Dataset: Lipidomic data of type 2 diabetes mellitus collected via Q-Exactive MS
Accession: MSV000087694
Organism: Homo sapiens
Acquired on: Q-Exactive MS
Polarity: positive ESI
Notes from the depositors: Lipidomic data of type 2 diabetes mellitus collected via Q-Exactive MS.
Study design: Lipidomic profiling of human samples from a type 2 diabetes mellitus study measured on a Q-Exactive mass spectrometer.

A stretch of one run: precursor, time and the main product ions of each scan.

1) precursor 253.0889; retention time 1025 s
59.0612:100 108.9268:58 116.9682:51 126.9371:13 132.9630:15 134.9786:3 150.9556:3 168.9839:45 195.0361:45 211.0305:5

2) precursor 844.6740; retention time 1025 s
86.0970:3 116.9681:64 124.9999:2 134.9785:2 152.9890:2 184.0732:18 185.0769:1 195.0359:100 196.0393:2 264.2680:1

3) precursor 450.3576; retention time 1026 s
57.0706:4 59.0612:19 60.0816:100 71.0862:10 85.1017:4 92.0189:3 92.0249:2 149.0232:25 150.0268:4 167.0340:5

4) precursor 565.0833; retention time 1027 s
116.9682:55 118.9839:4 159.0148:4 195.0361:100 268.9496:7 310.9970:5 329.0068:9 353.0427:3 371.0542:64 372.0586:3

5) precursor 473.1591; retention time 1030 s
59.0611:6 92.0224:9 116.9682:82 134.9786:7 152.9889:3 195.0360:100 237.0829:85 238.0855:3 363.3692:1 413.2662:3

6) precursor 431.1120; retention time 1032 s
90.9773:1 92.0212:2 116.9682:99 134.9783:8 152.9891:4 195.0361:100 196.0396:3 237.0828:69 238.0858:2

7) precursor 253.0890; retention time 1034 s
59.0612:100 90.9166:3 108.9269:61 116.9682:49 126.9372:9 132.9631:15 150.9560:4 168.9840:45 195.0362:45 211.0306:6

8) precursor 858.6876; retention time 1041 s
60.0816:4 81.0704:2 86.0970:5 95.0859:2 116.9682:64 125.0000:4 134.9786:3 184.0732:35 195.0360:100 196.0395:2

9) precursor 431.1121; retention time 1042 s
60.0816:2 92.0226:1 116.9682:97 134.9786:6 152.9891:3 195.0361:100 196.0395:2 237.0828:71 238.0861:3

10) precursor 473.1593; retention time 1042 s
59.0610:7 116.9682:100 134.9786:9 152.9891:5 195.0360:98 196.0396:1 237.0827:89 237.1073:2 238.0860:5 413.2655:6

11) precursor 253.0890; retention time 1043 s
59.0612:100 108.9268:49 116.9682:43 126.9371:9 132.9630:14 150.9554:4 168.9840:43 193.0033:3 195.0362:43 211.0307:5

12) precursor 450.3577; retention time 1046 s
57.0708:4 59.0612:21 60.0816:100 71.0862:9 85.1018:4 86.1050:3 92.0233:3 149.0233:25 150.0268:5 167.0340:4

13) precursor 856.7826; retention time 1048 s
68.9682:5 71.0862:2 116.9682:15 184.0731:2 195.0360:18 237.0827:14 312.3627:2 340.3940:2 620.7064:100 621.7097:18

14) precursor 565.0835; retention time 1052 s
116.9682:62 118.9838:4 159.0148:3 184.8560:3 195.0360:100 268.9494:7 310.9968:7 329.0069:11 371.0541:74 372.0565:4

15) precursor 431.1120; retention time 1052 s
92.0199:2 116.9682:96 134.9786:7 152.9892:4 195.0360:100 196.0402:2 237.0827:84 238.0864:3

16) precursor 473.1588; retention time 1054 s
59.0612:2 116.9682:91 134.9786:7 152.9894:1 195.0361:100 196.0392:2 237.0579:1 237.0826:79 238.0861:2 413.2653:4

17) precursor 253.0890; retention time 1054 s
59.0612:100 108.9268:58 116.9682:49 126.9371:8 132.9630:14 150.9553:4 168.9839:43 193.0029:3 195.0361:42 211.0309:7

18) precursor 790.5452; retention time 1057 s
67.0549:4 81.0705:5 83.0861:3 95.0860:5 116.9682:67 184.0735:3 195.0360:100 298.3101:6 575.5034:3 596.5159:13

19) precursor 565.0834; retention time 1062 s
116.9682:61 118.9840:4 159.0149:3 184.8559:4 195.0360:100 268.9500:8 310.9966:7 329.0075:9 353.0422:3 371.0541:66

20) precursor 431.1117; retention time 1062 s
92.0235:3 116.9682:97 118.9838:1 134.9786:5 152.9888:4 195.0360:100 196.0399:3 237.0826:80 238.0860:3

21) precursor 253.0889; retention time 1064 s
59.0612:100 108.9269:47 116.9682:49 126.9370:7 132.9629:11 150.9555:3 168.9839:33 193.0034:3 195.0361:47 211.0306:4

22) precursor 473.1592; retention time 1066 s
59.0611:3 92.0233:5 116.9682:100 134.9785:7 152.9884:2 195.0360:96 196.0391:3 237.0829:82 237.1076:2 238.0867:2

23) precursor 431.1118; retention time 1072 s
92.0215:3 116.9682:88 134.9785:7 152.9893:3 195.0361:100 196.0385:3 237.0828:76 238.0867:3

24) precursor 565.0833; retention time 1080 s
116.9682:58 118.9837:3 159.0147:3 184.8562:3 195.0361:100 268.9499:6 310.9969:6 329.0071:9 371.0541:77 372.0574:4

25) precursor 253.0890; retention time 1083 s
59.0612:100 92.0220:3 108.9268:37 116.9681:44 126.9371:6 132.9630:10 168.9838:25 193.0032:3 195.0360:41 211.0306:3

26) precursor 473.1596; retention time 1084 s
59.0613:4 92.0217:7 116.9683:100 134.9785:9 152.9892:6 195.0362:99 196.0396:2 237.0829:74 237.1072:2 238.0864:4

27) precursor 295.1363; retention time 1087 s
69.0705:4 81.0705:6 90.9771:3 116.9683:76 118.9833:3 121.1015:3 152.9888:3 195.0361:100 237.0831:67 277.2164:13

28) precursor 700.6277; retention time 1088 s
55.0187:51 71.0862:4 73.0291:10 89.0061:49 115.0215:35 143.0161:100 161.0266:8 413.3083:50 414.3121:6 683.6005:12

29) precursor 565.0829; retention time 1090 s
116.9682:70 118.9839:4 134.9788:3 159.0148:3 184.8562:4 195.0361:100 268.9497:7 310.9965:5 329.0071:9 371.0543:62

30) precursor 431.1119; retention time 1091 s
92.0179:1 92.0241:2 116.9682:89 134.9786:5 152.9891:3 195.0360:100 196.0391:3 237.0827:72 238.0860:2

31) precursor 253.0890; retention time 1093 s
59.0612:100 92.0217:3 108.9269:46 116.9682:47 126.9372:8 132.9630:11 168.9839:32 193.0031:3 195.0361:42 211.0309:5

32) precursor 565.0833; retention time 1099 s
116.9683:63 118.9840:5 184.8561:3 195.0361:100 268.9496:7 310.9966:6 329.0073:9 353.0433:3 371.0543:71 372.0574:4

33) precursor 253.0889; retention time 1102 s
59.0612:100 108.9269:38 116.9682:42 126.9372:6 132.9630:10 150.9561:2 168.9839:27 193.0033:3 195.0361:43 211.0306:4

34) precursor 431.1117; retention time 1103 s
92.0201:3 116.9682:89 134.9785:6 152.9890:3 194.0513:2 195.0361:100 196.0393:3 237.0828:78

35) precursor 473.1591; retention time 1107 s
59.0612:4 92.0234:5 116.9682:92 134.9787:6 152.9888:2 195.0361:100 196.0400:1 237.0828:87 238.0861:6

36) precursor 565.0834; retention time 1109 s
116.9682:62 118.9838:4 159.0147:3 184.8561:4 195.0360:100 268.9494:7 310.9970:6 329.0069:10 371.0541:83 372.0583:3

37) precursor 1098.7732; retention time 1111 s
80.9483:3 92.0216:9 95.0859:7 184.0734:7 195.0363:5 217.0179:25 647.5001:5 903.7404:96 904.7449:100 905.7426:9

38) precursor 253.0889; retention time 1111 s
59.0612:100 108.9269:45 116.9682:45 126.9371:8 132.9630:11 134.9790:2 150.9552:3 168.9839:36 195.0361:45 211.0309:5

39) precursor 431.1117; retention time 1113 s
92.0239:2 116.9682:91 134.9787:6 152.9889:3 194.0524:2 195.0361:100 196.0393:2 237.0828:73 238.0862:3

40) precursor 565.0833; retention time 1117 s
116.9682:60 118.9837:4 159.0150:3 184.8555:3 195.0360:100 268.9496:6 310.9966:6 329.0071:8 353.0426:3 371.0541:61

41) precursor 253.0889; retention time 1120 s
59.0612:100 92.0230:3 108.9268:43 116.9682:47 126.9371:8 132.9629:11 150.9562:3 168.9838:30 195.0361:42 211.0312:4

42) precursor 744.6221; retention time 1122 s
57.0706:5 58.0659:2 92.0198:4 116.9682:58 184.0733:5 195.0360:92 282.3158:5 296.3317:4 550.5918:100 551.5947:14

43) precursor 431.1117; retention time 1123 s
60.0816:2 116.9682:84 134.9784:7 152.9893:3 195.0360:100 196.0389:1 237.0827:76 238.0859:2

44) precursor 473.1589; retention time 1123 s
59.0612:2 92.0182:2 92.0242:3 116.9682:86 134.9786:7 152.9889:4 195.0361:100 237.0828:86 238.0859:3 413.2654:3

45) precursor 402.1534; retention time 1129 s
70.0532:18 83.0611:15 118.0647:6 173.0210:12 212.0686:8 229.0947:8 241.0948:19 374.1475:100 375.1502:9 402.1516:14

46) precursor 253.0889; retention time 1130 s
59.0612:100 92.0239:2 108.9268:39 116.9682:48 126.9373:5 132.9631:8 150.9563:2 168.9839:29 195.0361:41 211.0302:3

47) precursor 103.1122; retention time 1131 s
53.0030:24 58.0659:5 59.0499:7 60.0452:25 60.0532:8 61.0292:100 92.0232:22

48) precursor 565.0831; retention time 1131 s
116.9682:64 118.9838:5 184.8561:3 195.0361:100 196.0393:3 268.9496:6 310.9962:7 329.0074:8 371.0542:74 372.0587:4

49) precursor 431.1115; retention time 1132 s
92.0190:4 92.0253:3 116.9682:90 134.9789:6 152.9888:2 194.0521:4 195.0361:100 196.0394:4 237.0828:80 237.1075:1

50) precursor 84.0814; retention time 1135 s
53.0031:26 54.0631:3 55.0551:100 76.8888:3 84.0812:29

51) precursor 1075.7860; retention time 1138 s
81.0704:4 95.0860:3 97.9745:5 109.1016:2 217.0179:46 577.5192:4 599.4990:3 625.5136:3 881.7561:100 882.7585:23

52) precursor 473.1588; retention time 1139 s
59.0611:2 92.0224:1 116.9682:100 134.9785:8 152.9893:3 195.0360:98 196.0403:2 237.0827:79 238.0860:3 413.2673:2

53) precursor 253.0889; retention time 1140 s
59.0612:100 108.9268:68 116.9682:45 126.9370:13 132.9629:15 150.9732:4 168.9839:55 193.0033:4 195.0361:43 211.0311:7

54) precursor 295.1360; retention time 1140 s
59.0611:4 69.0706:2 90.9772:10 114.0723:2 116.9683:78 134.9787:3 195.0362:100 237.0830:70 238.0868:3 277.2154:5

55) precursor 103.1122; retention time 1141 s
53.0030:18 54.0108:4 58.0659:14 59.0499:16 60.0452:33 60.0533:12 60.0816:7 61.0293:100 74.0971:30 92.0214:16

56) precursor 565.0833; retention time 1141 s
116.9682:56 118.9837:4 159.0148:3 184.8559:3 195.0361:100 268.9494:7 310.9968:6 329.0068:9 371.0541:71 372.0568:3

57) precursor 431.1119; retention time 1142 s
92.0197:2 116.9682:95 134.9787:6 152.9889:3 194.0521:3 195.0361:100 196.0410:2 237.0828:78 238.0868:2

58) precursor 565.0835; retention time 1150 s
116.9682:53 118.9838:3 159.0149:3 184.8560:3 195.0361:100 268.9496:8 310.9963:6 329.0066:10 353.0446:3 371.0541:65

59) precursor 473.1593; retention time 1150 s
59.0611:2 116.9682:98 117.9715:1 134.9784:7 152.9891:4 195.0361:100 196.0402:2 237.0829:89 238.0862:5 413.2653:2

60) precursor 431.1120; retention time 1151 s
60.0816:1 92.0200:2 116.9682:93 134.9788:6 152.9890:3 194.0527:1 195.0362:100 196.0394:2 237.0829:74 238.0862:2

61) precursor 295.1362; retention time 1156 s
59.0612:9 90.9770:4 92.0184:8 92.0246:7 93.0704:2 116.9683:73 134.9787:8 195.0361:100 237.0827:62 277.2166:7

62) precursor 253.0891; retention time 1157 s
59.0612:100 108.9269:89 116.9682:48 126.9371:15 132.9630:21 150.9558:5 150.9734:5 168.9840:70 195.0361:49 211.0312:8

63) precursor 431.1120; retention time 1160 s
92.0212:1 116.9682:95 134.9788:6 152.9891:3 195.0361:100 196.0392:2 237.0828:90 238.0865:3

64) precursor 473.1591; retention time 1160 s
59.0612:2 116.9682:100 117.9717:1 134.9785:7 152.9888:4 195.0361:93 196.0399:3 237.0828:75 238.0864:3 413.2643:2

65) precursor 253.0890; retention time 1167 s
59.0612:100 108.9269:69 116.9682:46 126.9372:13 132.9631:14 150.9558:4 168.9839:53 193.0031:4 195.0360:44 211.0308:8

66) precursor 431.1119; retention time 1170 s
92.0215:1 116.9683:90 134.9786:6 152.9896:3 194.0517:2 195.0362:100 196.0398:2 237.0830:78 238.0868:2

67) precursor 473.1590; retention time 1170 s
59.0611:2 116.9682:88 134.9785:7 152.9894:4 195.0362:100 237.0829:89 238.0854:4 413.2650:2

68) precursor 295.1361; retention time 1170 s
59.0612:11 90.9773:11 92.0207:9 93.0704:3 95.0861:3 116.9683:92 135.0807:3 158.9630:3 195.0362:100 237.0829:77

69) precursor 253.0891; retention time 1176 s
59.0612:86 108.9269:100 116.9683:43 126.9372:19 132.9630:22 150.9737:5 168.9839:75 193.0026:4 195.0361:40 211.0309:10

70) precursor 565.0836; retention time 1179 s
116.9682:59 118.9838:4 159.0149:3 184.8562:4 195.0361:100 268.9498:6 310.9967:5 329.0073:10 371.0543:66 372.0577:3

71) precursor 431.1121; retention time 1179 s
116.9682:91 134.9787:6 152.9895:3 195.0361:100 196.0395:2 237.0828:75 238.0865:4

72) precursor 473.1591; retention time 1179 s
59.0612:1 116.9682:97 117.9716:1 134.9786:7 152.9889:3 195.0361:100 196.0394:3 237.0828:68 238.0866:2 413.2642:2

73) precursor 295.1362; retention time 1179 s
59.0611:9 90.9770:6 92.0197:4 95.0861:3 116.9682:77 134.9788:5 195.0361:100 237.0827:77 238.0866:3 277.2156:2

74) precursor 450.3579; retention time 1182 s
57.0707:5 59.0612:29 60.0816:100 71.0862:9 85.1017:4 86.1051:2 149.0232:26 150.0265:4 151.0287:2 167.0342:3

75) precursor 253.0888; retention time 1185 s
59.0612:91 108.9268:100 116.9682:46 126.9371:15 132.9629:23 150.9728:5 168.9839:84 193.0029:4 195.0360:39 211.0307:10

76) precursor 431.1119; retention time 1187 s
116.9682:86 134.9785:5 152.9889:2 195.0361:100 196.0395:2 237.0828:68 238.0856:3

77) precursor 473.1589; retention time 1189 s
116.9682:95 117.9716:1 134.9786:7 152.9892:3 195.0361:100 196.0399:3 237.0828:70 238.0863:3 413.2651:1

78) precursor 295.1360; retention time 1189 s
59.0611:6 90.9772:8 92.0221:6 116.9681:76 134.9784:6 195.0360:100 196.0401:3 237.0827:57 238.0872:2 277.2169:7

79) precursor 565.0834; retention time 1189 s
116.9681:63 118.9837:4 159.0149:3 184.8555:3 195.0360:100 268.9494:7 310.9966:7 329.0070:10 371.0539:73 372.0576:4

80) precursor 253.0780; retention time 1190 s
59.0612:74 90.9164:4 108.9268:100 116.9682:38 126.9372:18 132.9630:23 150.9733:5 168.9839:82 195.0361:33 211.0309:10

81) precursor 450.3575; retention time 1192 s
57.0707:4 59.0612:28 60.0816:100 71.0862:9 85.1017:4 86.1052:2 149.0233:24 150.0264:3 167.0333:4 391.2846:2

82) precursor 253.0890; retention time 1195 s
59.0612:70 90.9165:4 108.9269:100 116.9683:35 126.9372:21 132.9631:22 150.9736:5 168.9840:85 195.0361:29 211.0311:10

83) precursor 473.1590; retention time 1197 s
116.9682:95 117.9713:1 134.9784:6 152.9892:3 195.0361:100 196.0401:3 237.0827:87 238.0864:4 413.2644:1

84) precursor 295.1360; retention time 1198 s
59.0612:9 90.9772:4 116.9682:77 134.9787:5 152.9891:2 158.9639:2 195.0360:100 196.0396:2 237.0827:63 277.2173:2

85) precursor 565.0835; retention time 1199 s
116.9682:59 118.9838:4 159.0147:4 184.8555:4 195.0360:100 268.9493:7 310.9962:5 329.0069:9 371.0541:76 372.0562:4

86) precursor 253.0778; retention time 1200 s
59.0612:69 108.9269:100 116.9682:37 126.9372:15 132.9630:24 150.9555:4 150.9733:4 168.9839:85 195.0361:32 211.0308:10

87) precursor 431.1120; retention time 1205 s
116.9682:84 134.9787:5 152.9890:3 195.0361:100 196.0394:2 237.0828:70 238.0858:2

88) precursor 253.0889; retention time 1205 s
59.0612:63 90.9163:4 108.9269:100 116.9682:33 126.9372:16 132.9630:20 150.9734:5 168.9839:81 195.0362:27 211.0308:11

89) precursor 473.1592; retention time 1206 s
116.9682:75 134.9786:7 152.9888:3 195.0361:100 196.0393:3 237.0828:58 238.0866:3

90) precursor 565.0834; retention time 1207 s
116.9682:64 118.9838:4 159.0147:3 195.0361:100 268.9494:7 310.9966:5 329.0071:9 353.0433:4 371.0541:69 372.0571:3

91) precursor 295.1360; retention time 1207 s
59.0612:10 90.9772:2 116.9682:75 134.9786:2 152.9888:2 195.0361:100 196.0389:2 237.0827:72 237.1073:2 277.2169:2

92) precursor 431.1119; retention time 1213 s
116.9683:90 117.9715:1 134.9786:6 152.9894:3 195.0361:100 196.0392:2 237.0829:62 238.0867:2

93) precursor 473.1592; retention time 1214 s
92.0234:2 116.9682:77 117.9716:1 134.9787:5 152.9888:3 195.0361:100 196.0397:2 237.0828:67 238.0859:2 413.2635:1

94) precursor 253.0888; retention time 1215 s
59.0612:55 108.9269:100 116.9683:33 126.9372:19 132.9630:21 150.9557:3 150.9734:5 168.9840:87 195.0362:24 211.0308:10

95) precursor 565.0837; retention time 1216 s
116.9682:53 118.9836:4 159.0152:3 195.0361:100 268.9495:6 310.9968:6 329.0074:9 353.0430:3 371.0542:69 372.0571:3

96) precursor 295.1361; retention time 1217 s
59.0613:7 81.0706:2 90.9770:4 116.9682:81 134.9786:5 152.9889:5 195.0361:100 196.0400:2 237.0829:67 277.2164:2

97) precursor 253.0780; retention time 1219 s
59.0612:49 90.9166:3 108.9269:100 116.9682:27 126.9372:17 132.9630:20 150.9733:4 168.9839:82 195.0361:23 211.0307:11

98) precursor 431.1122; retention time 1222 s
116.9683:78 134.9789:4 152.9891:2 195.0362:100 196.0395:3 237.0829:72 238.0865:2

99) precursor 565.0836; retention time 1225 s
116.9683:59 118.9839:4 159.0149:3 184.8560:4 195.0361:100 268.9497:7 310.9966:6 329.0071:9 371.0543:73 372.0566:4

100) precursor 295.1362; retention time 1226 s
59.0612:9 90.9772:5 92.0194:6 92.0256:3 116.9682:78 152.9890:4 195.0362:100 196.0403:4 237.0828:72 277.2159:2
